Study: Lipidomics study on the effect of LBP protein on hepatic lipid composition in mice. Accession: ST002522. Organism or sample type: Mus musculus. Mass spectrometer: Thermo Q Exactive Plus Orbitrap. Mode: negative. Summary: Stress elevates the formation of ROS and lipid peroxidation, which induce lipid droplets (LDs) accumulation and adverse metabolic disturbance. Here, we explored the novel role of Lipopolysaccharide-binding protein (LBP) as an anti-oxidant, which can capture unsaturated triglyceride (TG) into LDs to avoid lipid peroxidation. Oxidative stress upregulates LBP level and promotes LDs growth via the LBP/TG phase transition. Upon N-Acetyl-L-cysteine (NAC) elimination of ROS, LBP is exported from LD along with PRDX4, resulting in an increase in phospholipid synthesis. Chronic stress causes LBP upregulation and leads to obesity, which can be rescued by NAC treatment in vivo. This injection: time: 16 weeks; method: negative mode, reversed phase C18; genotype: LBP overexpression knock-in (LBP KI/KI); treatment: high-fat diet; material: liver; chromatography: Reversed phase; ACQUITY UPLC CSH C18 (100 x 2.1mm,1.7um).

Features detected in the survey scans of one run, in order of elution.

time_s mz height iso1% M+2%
411 506.8587 4.1e4 - -
411 786.8379 3.6e4 - -
413 462.8756 2.3e5 10 -
413 901.5397 6.7e4 51 -
413 308.9139 6.3e4 - -
413 498.9123 5.5e4 - -
413 588.8231 4.5e4 - -
413 818.5509 3.9e4 - -
413 271.1534 3.7e4 - -
413 662.8311 3.6e4 - -
414 214.9923 4.4e4 - -
414 672.7922 4.3e4 - -
414 392.8352 3.6e4 - -
415 650.8645 1.2e5 - -
415 322.9019 1.1e5 - -
415 468.8935 1.0e5 - -
415 843.5139 7.2e4 - -
415 404.8794 5.2e4 - -
415 264.9326 3.7e4 - -
417 578.8654 7.4e4 - -
417 640.8374 6.1e4 - -
417 686.4603 6.1e4 - -
417 214.9521 4.4e4 - -
418 624.8646 7.0e4 - -
418 831.4968 6.4e4 - -
418 588.8338 5.4e4 - -
418 240.9267 4.6e4 - -
418 363.9400 3.5e4 - -
420 830.4931 6.7e4 - -
420 869.5279 6.2e4 - -
420 770.7946 4.7e4 - -
421 472.8304 2.2e5 - -
421 262.8045 1.4e5 - -
421 384.8592 1.2e5 - -
421 272.8334 7.9e4 - -
421 395.8912 6.6e4 - -
421 608.8058 6.4e4 - -
421 328.9016 4.2e4 - -
421 520.8313 4.0e4 - -
422 503.8784 7.6e4 - -
422 412.8494 3.8e4 - -
422 273.1327 3.6e4 - -
424 881.5133 2.0e5 53 -
424 214.9982 1.3e5 - -
424 375.8754 6.2e4 - -
424 654.8018 4.3e4 - -
424 586.8167 4.2e4 - -
424 523.0858 3.6e4 - -
425 332.9195 6.2e4 - -
425 858.5444 5.4e4 - -
425 515.8927 4.7e4 - -
426 536.8805 9.4e4 - -
426 215.0237 4.2e4 - -
426 466.8967 3.7e4 - -
428 436.8744 1.2e5 - -
428 473.3606 9.3e4 - -
428 795.5136 9.0e4 - -
428 862.5761 8.1e4 55 -
428 376.9010 6.2e4 - -
428 336.9393 5.8e4 - -
428 692.8514 4.7e4 - -
428 754.8209 3.9e4 - -
428 239.9476 3.6e4 - -
429 850.5404 9.2e4 51 -
429 604.8686 7.0e4 - -
429 846.5237 6.6e4 - -
429 704.4468 6.1e4 - -
429 444.8882 4.9e4 - -
429 297.2050 4.8e4 - -
430 872.5401 8.4e4 59 -
430 380.7115 6.6e4 - -
432 955.4879 1.2e5 - -
432 604.4587 1.0e5 - -
432 458.8769 5.3e4 - -
432 918.5300 5.2e4 - -
433 887.5010 2.4e5 50 -
433 586.6855 4.5e4 - -
433 587.6866 3.5e4 - -
434 588.6876 1.0e5 - -
434 857.5137 6.8e4 - -
434 588.8316 4.6e4 - -
434 214.9923 4.3e4 - -
434 882.5164 3.7e4 - -
436 262.8779 8.7e4 - -
436 656.8816 8.1e4 - -
436 420.9034 5.3e4 - -
436 317.9490 4.6e4 - -
437 845.5283 6.8e4 - -
439 694.4264 6.4e4 - -
439 664.4160 5.1e4 - -
440 435.8911 1.1e5 - -
440 1439.7569 3.9e4 - -
441 850.5412 1.3e5 51 -
441 874.5398 4.5e4 - -
443 901.5397 1.5e5 51 -
443 704.4473 1.3e5 - -
443 430.9253 6.3e4 - -
443 520.8312 4.4e4 - -
443 310.8555 3.7e4 - -
444 294.9512 1.2e5 - -
444 446.3736 7.1e4 - -
444 496.9461 3.6e4 - -
444 515.8928 3.6e4 - -
445 745.4991 1.4e5 42 -
445 442.8914 1.1e5 - -
445 504.8619 1.0e5 - -
445 572.8499 8.2e4 - -
445 831.4979 6.3e4 - -
445 580.8618 4.2e4 - -
447 362.9385 1.7e5 19 -
447 598.8505 1.6e5 - -
447 933.5301 6.3e4 - -
447 526.8643 4.6e4 - -
448 822.5263 2.3e5 45 -
448 588.8945 1.8e5 - -
448 1167.6929 1.5e5 83 -
448 708.8248 5.3e4 - -
448 411.8784 4.6e4 - -
448 469.9103 4.0e4 - -
449 1151.6991 2.0e5 62 -
449 306.9170 1.6e5 - -
449 863.5007 1.1e5 - -
449 666.8376 7.7e4 - -
449 556.8773 6.9e4 - -
449 300.8999 6.7e4 - -
449 512.8754 5.2e4 - -
449 890.5121 4.7e4 - -
449 429.8742 3.6e4 - -
449 255.1947 3.6e4 - -
451 630.4740 8.4e4 - -
451 507.8725 4.7e4 - -
451 309.1688 4.2e4 - -
451 225.1476 3.9e4 - -
452 769.4983 2.0e5 67 -
452 211.8809 1.6e5 - -
452 510.8783 1.3e5 - -
452 719.5315 1.1e5 44 -
452 521.9097 4.2e4 - -
452 249.9621 3.9e4 - -
452 380.8607 3.7e4 - -
453 949.5016 2.1e5 47 -
453 824.5399 2.0e5 - -
453 1017.4871 8.7e4 - -
453 402.8822 8.3e4 - -
453 656.4504 7.7e4 - -
453 488.8906 6.8e4 - -
453 370.8838 5.2e4 - -
453 646.8527 4.5e4 - -
453 770.7949 3.7e4 - -
455 694.4260 1.4e5 - -
455 664.4157 1.4e5 - -
455 587.2363 4.9e4 - -
455 273.1325 3.9e4 - -
455 472.3327 3.6e4 - -
456 966.5430 1.5e5 74 -
456 527.3918 4.1e4 - -
456 656.8180 3.5e4 - -
458 916.5272 1.5e5 - -
458 984.5142 8.6e4 33 -
458 219.8434 4.4e4 - -
458 518.8286 4.2e4 - -
459 530.8628 1.7e5 - -
459 907.4867 8.0e4 - -
459 933.5306 6.7e4 - -
459 901.5400 5.2e4 - -
459 385.9363 4.5e4 - -
459 446.8290 4.4e4 - -
459 266.0189 3.6e4 - -
460 472.8302 1.8e5 - -
460 839.5010 1.7e5 50 -
460 907.5325 1.2e5 - -
460 262.7670 1.1e5 - -
460 252.7758 8.5e4 - -
460 307.8536 6.0e4 - -
460 452.8451 5.3e4 - -
460 301.5410 4.9e4 - -
460 540.3271 4.6e4 - -
460 260.7700 4.6e4 - -
460 676.7940 4.3e4 - -
460 608.8074 4.2e4 - -
460 429.8739 4.0e4 - -
460 316.0341 3.9e4 - -
462 588.8203 4.7e4 - -
462 643.4128 4.4e4 - -
463 632.4897 2.2e5 34 -
463 745.5465 1.7e5 - -
463 964.4498 1.3e5 65 -
463 1032.4382 9.8e4 - -
463 214.9922 5.2e4 - -
463 864.4514 4.9e4 - -
463 398.8514 4.3e4 - -
463 886.4327 4.0e4 - -
463 948.4238 3.8e4 - -
463 237.1114 3.6e4 - -
464 874.4802 1.2e5 45 -
464 390.8894 9.4e4 - -
464 890.4455 6.9e4 47 -
464 333.9359 5.0e4 - -
464 289.8836 4.3e4 - -
464 363.9400 3.6e4 - -
